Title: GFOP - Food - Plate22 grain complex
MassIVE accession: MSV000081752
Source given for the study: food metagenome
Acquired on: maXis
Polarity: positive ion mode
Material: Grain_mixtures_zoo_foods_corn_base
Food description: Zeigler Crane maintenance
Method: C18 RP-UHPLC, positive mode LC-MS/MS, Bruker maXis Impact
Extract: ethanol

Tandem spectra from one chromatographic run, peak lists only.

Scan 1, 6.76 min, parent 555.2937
(86.096 : 4)
(98.984 : 6)
(104.107 : 19)
(125.000 : 8)
(155.012 : 40)
(184.073 : 100)
(258.111 : 4)
(313.279 : 13)
(314.284 : 6)
(393.238 : 6)
(473.200 : 29)
(474.201 : 9)
(553.423 : 4)

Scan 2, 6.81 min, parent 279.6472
(81.071 : 5)
(86.097 : 13)
(95.086 : 4)
(104.107 : 56)
(112.991 : 35)
(118.922 : 10)
(125.000 : 37)
(131.002 : 24)
(136.931 : 34)
(139.030 : 6)
(149.014 : 13)
(154.942 : 26)
(162.947 : 25)
(163.016 : 7)
(166.061 : 7)
(172.951 : 15)
(180.957 : 33)
(181.026 : 5)
(184.072 : 100)
(185.074 : 5)
(190.962 : 14)
(192.954 : 6)
(198.968 : 30)
(210.966 : 12)
(216.979 : 26)
(228.980 : 19)
(240.097 : 7)
(246.990 : 4)
(258.037 : 6)

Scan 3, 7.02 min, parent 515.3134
(104.107 : 30)
(146.982 : 17)
(313.274 : 21)
(459.249 : 100)
(460.251 : 16)
(478.329 : 5)

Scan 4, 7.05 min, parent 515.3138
(104.107 : 23)
(146.980 : 12)
(184.074 : 9)
(265.249 : 5)
(313.274 : 18)
(339.289 : 9)
(459.248 : 100)
(460.255 : 17)

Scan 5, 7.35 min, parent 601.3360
(155.011 : 14)
(341.305 : 100)
(342.309 : 29)

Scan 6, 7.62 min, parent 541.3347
(104.108 : 16)
(146.982 : 5)
(341.305 : 6)
(487.279 : 48)
(506.351 : 5)
(541.336 : 100)

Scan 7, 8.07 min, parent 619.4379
(269.937 : 4)
(289.943 : 5)
(291.939 : 5)
(331.955 : 7)
(351.959 : 9)
(353.955 : 4)
(393.971 : 17)
(395.970 : 3)
(413.976 : 14)
(415.974 : 10)
(455.988 : 14)
(457.984 : 5)
(475.994 : 17)
(477.989 : 27)
(540.007 : 82)
(541.010 : 9)
(558.015 : 29)
(619.439 : 100)

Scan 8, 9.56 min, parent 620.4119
(287.947 : 5)
(289.944 : 5)
(291.940 : 6)
(331.956 : 7)
(333.946 : 4)
(351.960 : 9)
(393.969 : 14)
(395.968 : 5)
(413.977 : 15)
(415.973 : 11)
(455.990 : 19)
(457.985 : 7)
(475.994 : 22)
(477.990 : 36)
(478.990 : 6)
(540.007 : 100)
(541.005 : 10)
(558.018 : 32)
(559.013 : 5)
(620.411 : 14)

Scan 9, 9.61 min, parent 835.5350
(184.073 : 50)
(185.074 : 4)
(239.237 : 6)
(263.236 : 4)
(313.277 : 4)
(575.503 : 100)
(576.506 : 41)
(577.515 : 9)

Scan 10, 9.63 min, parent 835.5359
(184.073 : 45)
(239.235 : 4)
(263.236 : 5)
(575.503 : 100)
(576.507 : 41)
(577.512 : 9)

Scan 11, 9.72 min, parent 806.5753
(146.982 : 17)
(184.073 : 100)
(185.076 : 5)
(413.267 : 18)
(414.269 : 6)
(599.504 : 5)
(621.487 : 10)
(622.488 : 4)
(745.481 : 9)
(804.550 : 12)
(806.566 : 10)

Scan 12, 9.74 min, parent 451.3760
(184.132 : 5)
(270.314 : 9)
(451.376 : 100)

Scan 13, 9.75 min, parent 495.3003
(363.200 : 1)
(495.300 : 100)

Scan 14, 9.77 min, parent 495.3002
(363.203 : 1)
(495.299 : 100)

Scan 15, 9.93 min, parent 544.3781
(144.077 : 5)
(188.103 : 4)
(201.115 : 66)
(202.118 : 7)
(216.138 : 100)
(217.140 : 17)

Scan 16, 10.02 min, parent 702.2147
(73.048 : 8)
(167.056 : 8)
(184.073 : 81)
(185.079 : 8)
(223.064 : 46)
(224.064 : 10)
(225.041 : 19)
(227.043 : 6)
(266.999 : 8)
(281.053 : 11)
(285.009 : 25)
(286.009 : 9)
(297.080 : 9)
(298.078 : 6)
(299.063 : 40)
(300.065 : 17)
(301.056 : 9)
(339.292 : 17)
(341.016 : 15)
(355.069 : 100)
(356.071 : 29)
(357.066 : 20)
(358.073 : 5)
(359.029 : 44)
(360.030 : 10)
(361.022 : 10)
(371.100 : 21)
(372.101 : 7)
(373.085 : 10)
(374.097 : 5)
(429.091 : 24)
(430.092 : 10)
(446.119 : 6)
(563.507 : 9)
(601.511 : 6)
(698.448 : 5)

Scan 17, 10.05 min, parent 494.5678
(188.103 : 6)
(216.137 : 14)
(217.145 : 2)
(218.117 : 9)
(234.147 : 13)
(235.154 : 3)
(494.565 : 100)

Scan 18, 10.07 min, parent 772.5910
(97.103 : 5)
(184.073 : 100)
(185.077 : 6)
(195.002 : 13)
(263.234 : 6)
(293.285 : 4)
(337.272 : 4)
(367.320 : 5)
(577.527 : 5)
(599.502 : 24)
(600.508 : 7)
(603.533 : 6)
(631.566 : 80)
(632.568 : 38)
(633.576 : 7)
(770.597 : 5)

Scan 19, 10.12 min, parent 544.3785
(188.107 : 42)
(189.111 : 6)
(189.124 : 5)
(216.138 : 100)
(217.140 : 15)
(218.118 : 21)
(219.124 : 6)
(234.149 : 89)
(235.153 : 15)

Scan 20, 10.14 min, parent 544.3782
(188.107 : 40)
(189.111 : 9)
(189.125 : 10)
(216.139 : 100)
(217.141 : 19)
(218.118 : 26)
(219.123 : 5)
(234.150 : 86)
(235.150 : 15)
(528.347 : 4)

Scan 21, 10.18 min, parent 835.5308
(184.072 : 78)
(185.078 : 4)
(239.238 : 4)
(263.236 : 7)
(313.275 : 4)
(575.505 : 100)
(576.507 : 44)
(577.507 : 10)
(651.533 : 7)
(697.519 : 13)

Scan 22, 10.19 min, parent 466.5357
(204.103 : 16)
(242.287 : 5)
(466.535 : 100)

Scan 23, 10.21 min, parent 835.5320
(184.073 : 100)
(185.077 : 8)
(263.237 : 8)
(575.504 : 93)
(576.508 : 43)
(577.511 : 8)
(651.531 : 5)
(652.531 : 5)
(697.517 : 6)
(832.578 : 6)

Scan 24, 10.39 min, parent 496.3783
(188.107 : 49)
(189.127 : 8)
(216.138 : 100)
(217.137 : 14)
(218.117 : 29)
(219.123 : 8)
(234.149 : 96)
(235.151 : 15)
(494.565 : 71)

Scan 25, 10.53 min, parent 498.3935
(188.107 : 9)
(201.114 : 80)
(202.118 : 13)
(216.139 : 100)
(217.142 : 23)
(234.147 : 7)
(482.360 : 11)
(495.569 : 30)
(496.548 : 6)

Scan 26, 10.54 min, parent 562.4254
(262.252 : 18)
(263.255 : 8)
(264.270 : 9)
(282.276 : 5)
(294.116 : 13)
(295.116 : 22)
(308.126 : 37)
(310.304 : 12)
(350.173 : 10)
(351.187 : 8)
(378.207 : 10)
(392.224 : 13)
(393.228 : 6)
(406.238 : 8)
(420.249 : 8)
(434.259 : 6)
(448.293 : 5)
(476.307 : 8)
(547.404 : 9)
(548.415 : 6)
(560.423 : 6)
(562.426 : 100)

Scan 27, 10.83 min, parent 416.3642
(123.080 : 5)
(150.066 : 17)
(151.075 : 100)
(152.079 : 22)
(177.091 : 7)
(191.107 : 17)
(416.366 : 26)

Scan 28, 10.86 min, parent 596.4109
(144.081 : 5)
(188.108 : 6)
(204.102 : 100)
(205.106 : 14)
(322.148 : 6)
(323.153 : 25)
(324.156 : 8)
(334.151 : 7)
(348.155 : 11)
(355.139 : 5)
(376.190 : 4)
(378.199 : 6)
(390.211 : 6)
(444.255 : 5)
(445.261 : 8)
(458.265 : 4)
(512.313 : 32)
(513.321 : 18)
(596.410 : 32)

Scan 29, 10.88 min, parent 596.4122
(135.115 : 8)
(144.080 : 9)
(188.105 : 10)
(204.102 : 100)
(205.105 : 19)
(310.310 : 5)
(323.151 : 30)
(324.154 : 9)
(334.151 : 6)
(348.158 : 11)
(355.145 : 9)
(377.195 : 4)
(378.209 : 8)
(390.207 : 4)
(391.208 : 6)
(444.254 : 6)
(445.265 : 4)
(512.315 : 50)
(513.330 : 10)
(596.410 : 45)

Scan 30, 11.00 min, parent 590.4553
(262.255 : 3)
(280.096 : 2)
(294.112 : 9)
(295.122 : 8)
(296.119 : 3)
(308.129 : 16)
(309.136 : 7)
(313.276 : 5)
(322.144 : 3)
(336.146 : 2)
(337.166 : 2)
(339.287 : 5)
(350.178 : 4)
(351.183 : 3)
(364.193 : 4)
(365.199 : 3)
(378.209 : 5)
(379.212 : 3)
(392.227 : 3)
(406.237 : 5)
(420.256 : 4)
(421.246 : 2)
(434.272 : 4)
(448.289 : 3)
(449.289 : 2)
(490.325 : 3)
(491.331 : 3)
(504.340 : 4)
(518.361 : 3)
(532.377 : 3)
(574.426 : 4)
(575.433 : 6)
(576.445 : 3)
(577.523 : 3)
(588.552 : 3)
(590.458 : 100)

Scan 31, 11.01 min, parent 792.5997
(184.075 : 11)
(605.548 : 2)
(649.517 : 3)
(789.537 : 2)
(789.622 : 2)
(792.599 : 100)

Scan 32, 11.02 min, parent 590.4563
(188.106 : 3)
(189.115 : 2)
(280.098 : 3)
(294.112 : 13)
(295.119 : 12)
(296.124 : 3)
(308.128 : 23)
(309.133 : 6)
(313.274 : 3)
(322.144 : 6)
(336.155 : 2)
(339.286 : 2)
(350.173 : 5)
(364.192 : 6)
(365.199 : 2)
(378.209 : 6)
(379.210 : 3)
(392.220 : 10)
(393.229 : 2)
(406.240 : 5)
(407.241 : 2)
(420.254 : 7)
(434.269 : 4)
(435.264 : 2)
(448.282 : 4)
(462.304 : 2)
(476.316 : 4)
(490.330 : 3)
(504.347 : 2)
(546.393 : 3)
(574.426 : 4)
(575.431 : 6)
(576.436 : 5)
(587.547 : 2)
(588.549 : 2)
(590.458 : 100)

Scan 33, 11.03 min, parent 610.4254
(204.102 : 100)
(205.107 : 15)
(337.168 : 27)
(338.173 : 9)
(348.158 : 6)
(352.190 : 5)
(362.173 : 9)
(369.156 : 16)
(392.222 : 11)
(458.268 : 4)
(459.281 : 5)
(526.332 : 33)
(527.332 : 16)
(610.428 : 35)

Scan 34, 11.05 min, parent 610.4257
(149.094 : 5)
(165.092 : 6)
(204.102 : 100)
(205.105 : 13)
(216.142 : 6)
(337.168 : 30)
(338.168 : 4)
(348.157 : 8)
(362.181 : 9)
(369.157 : 17)
(370.157 : 6)
(392.216 : 4)
(393.228 : 4)
(459.269 : 5)
(495.265 : 4)
(526.331 : 24)
(527.333 : 9)
(608.729 : 5)
(610.427 : 24)

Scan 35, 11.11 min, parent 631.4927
(164.071 : 7)
(319.217 : 7)
(337.279 : 4)
(350.199 : 4)
(364.190 : 4)
(366.208 : 5)
(616.471 : 87)
(617.478 : 45)
(618.483 : 11)
(628.414 : 4)
(628.495 : 5)
(628.757 : 13)
(629.091 : 12)
(629.430 : 12)
(629.559 : 8)
(629.757 : 5)
(631.492 : 100)

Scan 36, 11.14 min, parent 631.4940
(164.073 : 5)
(319.220 : 10)
(339.290 : 7)
(375.252 : 11)
(615.461 : 6)
(616.473 : 100)
(617.478 : 61)
(618.487 : 16)
(628.074 : 6)
(628.425 : 5)
(628.755 : 14)
(629.093 : 23)
(629.432 : 10)
(629.557 : 14)
(629.756 : 8)
(631.491 : 80)

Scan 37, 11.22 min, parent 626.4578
(151.074 : 4)
(188.106 : 5)
(201.115 : 29)
(202.121 : 16)
(216.137 : 91)
(217.145 : 33)
(218.153 : 6)
(310.143 : 8)
(366.203 : 6)
(477.983 : 5)
(541.008 : 6)
(616.476 : 14)
(623.032 : 100)
(623.375 : 5)
(624.030 : 24)
(626.456 : 14)

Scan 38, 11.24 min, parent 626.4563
(151.076 : 7)
(191.102 : 4)
(201.114 : 37)
(202.122 : 12)
(203.124 : 5)
(216.138 : 100)
(217.145 : 44)
(310.143 : 9)
(366.206 : 6)
(367.210 : 4)
(478.995 : 4)
(540.005 : 5)
(541.010 : 15)
(559.018 : 6)
(610.426 : 4)
(616.473 : 10)
(622.023 : 4)
(623.032 : 90)
(623.378 : 8)
(624.032 : 22)
(626.461 : 28)

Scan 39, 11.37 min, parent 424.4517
(88.077 : 1)
(172.172 : 1)
(200.201 : 11)
(201.206 : 1)
(228.231 : 5)
(256.261 : 4)
(257.265 : 2)
(284.297 : 1)
(365.199 : 2)
(366.201 : 1)
(424.451 : 100)

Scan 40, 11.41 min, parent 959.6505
(417.247 : 6)
(475.282 : 3)
(649.414 : 4)
(707.453 : 3)
(708.459 : 3)
(939.624 : 3)
(957.173 : 3)
(957.640 : 4)
(959.641 : 100)
